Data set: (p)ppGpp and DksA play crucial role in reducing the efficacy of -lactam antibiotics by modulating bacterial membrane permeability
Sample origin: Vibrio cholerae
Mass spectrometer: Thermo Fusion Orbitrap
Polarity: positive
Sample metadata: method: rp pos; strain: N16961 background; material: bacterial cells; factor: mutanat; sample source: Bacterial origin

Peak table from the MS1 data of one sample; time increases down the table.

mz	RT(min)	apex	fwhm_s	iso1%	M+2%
253.253	6.93	5.6e3	153	-	-
158.081	6.93	5.0e3	14	-	-
110.105	6.93	5.0e3	18	-	-
181.084	6.93	4.7e3	50	-	-
730.243	6.93	4.6e3	18	-	-
227.237	6.93	4.1e3	7	-	-
250.903	6.93	3.8e3	14	-	-
328.223	6.96	3.5e4	7	-	-
495.245	6.96	2.6e4	11	-	-
135.044	6.96	1.7e4	14	-	-
205.086	6.96	1.6e4	364	-	-
125.060	6.96	1.4e4	284	-	-
114.055	6.96	1.1e4	174	-	-
173.080	6.96	1.1e4	37	-	-
157.026	6.96	7.2e3	12	-	-
292.220	6.96	4.2e3	21	-	-
518.282	6.99	2.9e4	11	-	-
148.976	6.99	2.5e4	14	-	-
488.272	6.99	1.0e4	18	-	-
195.063	6.99	6.6e3	14	-	-
257.136	6.99	6.2e3	78	-	-
241.180	6.99	6.2e3	135	-	-
168.008	6.99	5.0e3	21	-	-
176.984	6.99	4.4e3	12	-	-
153.091	7.02	1.5e4	181	-	-
360.195	7.02	1.2e4	12	-	-
299.126	7.02	8.4e3	174	-	-
143.082	7.02	4.7e3	23	-	-
206.067	7.02	4.6e3	12	-	-
153.007	7.02	4.6e3	18	-	-
173.985	7.02	4.2e3	20	-	-
303.202	7.02	3.8e3	21	-	-
277.096	7.02	3.4e3	21	-	-
563.273	7.05	4.0e4	5	78	-
473.297	7.05	2.2e4	5	-	-
267.232	7.05	5.8e3	9	-	-
173.029	7.05	4.9e3	28	-	-
235.190	7.05	4.9e3	27	-	-
231.196	7.05	3.3e3	18	-	-
139.050	7.08	5.1e3	55	-	-
250.103	7.08	4.2e3	23	-	-
142.949	7.08	4.0e3	12	-	-
289.162	7.11	4.3e4	5	-	-
209.115	7.11	1.8e4	12	-	-
128.107	7.11	6.6e3	206	-	-
242.220	7.11	5.7e3	20	-	-
145.086	7.11	5.6e3	46	-	-
594.158	7.11	5.0e3	39	-	-
160.097	7.11	4.5e3	41	-	-
255.196	7.11	4.1e3	12	-	-
362.242	7.13	2.1e4	7	-	-
137.060	7.13	5.3e3	37	-	-
203.107	7.13	4.6e3	16	-	-
340.260	7.16	2.6e4	7	-	-
342.239	7.16	1.0e4	16	-	-
417.235	7.16	8.7e3	18	-	-
249.185	7.16	5.3e3	21	-	-
574.262	7.16	5.3e3	7	-	-
153.054	7.16	4.6e3	14	-	-
223.095	7.16	4.5e3	30	-	-
289.237	7.16	4.4e3	18	-	-
318.181	7.19	3.9e4	7	-	-
185.154	7.19	2.6e4	544	-	-
171.102	7.19	1.4e4	35	-	-
413.276	7.19	1.0e4	14	-	-
178.964	7.19	4.9e3	20	-	-
198.037	7.19	4.1e3	11	-	-
273.206	7.19	3.3e3	16	-	-
127.075	7.22	3.3e4	64	-	-
236.678	7.22	2.7e4	7	-	-
153.034	7.22	2.6e4	232	-	-
117.102	7.22	6.3e3	114	-	-
149.096	7.22	6.1e3	99	-	-
223.096	7.22	3.9e3	9	-	-
235.094	7.25	1.1e4	9	-	-
151.075	7.25	7.2e3	14	-	-
213.112	7.25	6.7e3	11	-	-
134.038	7.25	5.2e3	27	-	-
428.382	7.25	3.8e3	21	-	-
415.254	7.28	3.5e4	11	-	-
183.102	7.28	1.2e4	21	-	-
72.045	7.28	1.1e4	149	-	-
399.260	7.28	6.3e3	12	-	-
211.206	7.28	5.6e3	21	-	-
108.081	7.28	5.3e3	7	-	-
380.182	7.31	3.7e4	9	-	-
528.303	7.31	3.6e4	7	-	-
131.070	7.31	5.0e3	12	-	-
172.141	7.31	4.9e3	41	-	-
153.007	7.31	4.8e3	7	-	-
102.009	7.31	3.9e3	14	-	-
590.268	7.34	2.6e4	7	-	-
271.169	7.34	7.7e3	12	-	-
313.214	7.34	5.8e3	53	-	-
167.023	7.34	5.6e3	27	-	-
118.094	7.34	4.5e3	21	-	-
77.060	7.34	4.2e3	14	-	-
161.096	7.34	4.1e3	20	-	-
129.091	7.37	2.0e4	465	-	-
88.084	7.37	8.3e3	90	-	-
